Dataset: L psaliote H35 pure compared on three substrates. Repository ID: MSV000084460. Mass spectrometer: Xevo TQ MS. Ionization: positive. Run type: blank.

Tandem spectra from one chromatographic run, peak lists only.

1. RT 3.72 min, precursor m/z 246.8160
[201.0472,100]
[167.8593,54]
[190.9354,45]
[207.0298,33]
[193.1245,31]
[124.0859,29]
[192.9802,29]
[176.0128,29]
[188.9024,28]
[208.0019,26]
[173.0602,24]
[135.1197,22]
[229.0453,21]
[191.0120,21]

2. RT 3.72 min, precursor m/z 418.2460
[377.3225,100]
[335.1661,16]
[378.3230,11]
[337.1823,10]
[379.0186,7]
[335.0336,7]
[265.1993,5]
[153.0762,5]
[378.3488,4]
[175.1548,4]
[380.0235,4]
[307.1066,4]
[295.1827,3]
[336.1652,3]

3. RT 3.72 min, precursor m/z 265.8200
[228.2333,100]
[223.8981,52]
[221.1086,43]
[139.9516,28]
[210.9922,22]
[224.1266,21]
[183.9989,20]
[235.1495,19]
[185.8783,18]
[215.9861,17]
[181.9587,17]
[84.0433,16]
[225.1593,15]
[113.9632,15]

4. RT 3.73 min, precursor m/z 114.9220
[59.0726,100]
[91.0515,61]
[95.0544,56]
[70.9646,31]
[105.0234,24]

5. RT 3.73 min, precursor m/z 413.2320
[335.1737,100]
[334.0161,91]
[299.3275,83]
[332.8153,62]
[292.9779,55]
[357.0670,53]
[333.1447,51]
[373.2755,49]
[341.9688,46]
[301.9544,45]
[154.0843,45]
[326.9730,44]
[302.8479,43]
[346.9907,41]

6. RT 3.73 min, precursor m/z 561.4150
[285.1004,100]
[561.4228,68]
[145.0668,38]
[223.1065,33]
[279.1701,32]
[473.0790,31]
[281.1844,30]
[301.0741,30]
[372.2117,29]
[191.0086,28]
[361.1815,27]
[444.0096,26]
[493.6804,24]
[301.2885,23]

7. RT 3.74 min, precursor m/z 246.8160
[201.0485,100]
[201.0331,54]
[208.8891,52]
[133.9275,40]
[174.0011,32]
[190.9324,30]
[167.0065,29]
[147.9211,29]
[147.9118,28]
[168.9004,26]
[167.9197,25]
[206.9647,24]
[167.8580,24]
[208.9492,23]

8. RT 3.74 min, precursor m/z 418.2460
[377.3250,100]
[265.2038,15]
[378.3165,12]
[378.3402,10]
[335.0378,9]
[337.1830,8]
[335.0217,7]
[153.0755,7]
[390.0604,6]
[379.0316,5]
[304.0376,5]
[295.2148,5]
[335.1577,5]
[376.3267,5]

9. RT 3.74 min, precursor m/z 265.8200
[228.2324,100]
[151.9214,63]
[223.9063,52]
[224.9024,44]
[183.9780,41]
[165.9051,35]
[225.1586,34]
[112.9589,29]
[125.9755,26]
[155.9881,25]
[182.9001,23]
[178.9102,21]
[198.9225,21]
[136.0627,20]

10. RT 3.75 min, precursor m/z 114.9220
[77.0414,100]
[77.0341,21]

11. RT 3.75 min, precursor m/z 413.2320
[297.7558,100]
[261.0351,66]
[371.6607,63]
[273.9530,55]
[375.0478,46]
[305.3006,43]
[303.9664,43]
[315.9013,42]
[239.9094,41]
[277.9690,41]
[371.1632,40]
[247.9705,39]
[372.1584,39]
[371.1819,38]

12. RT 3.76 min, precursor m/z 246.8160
[190.9319,100]
[188.0222,65]
[167.8617,62]
[201.0455,62]
[149.9073,58]
[167.9193,56]
[208.8872,51]
[166.9815,48]
[192.9788,40]
[188.9263,31]
[219.1163,31]
[232.1005,31]
[206.9160,30]
[207.1180,28]
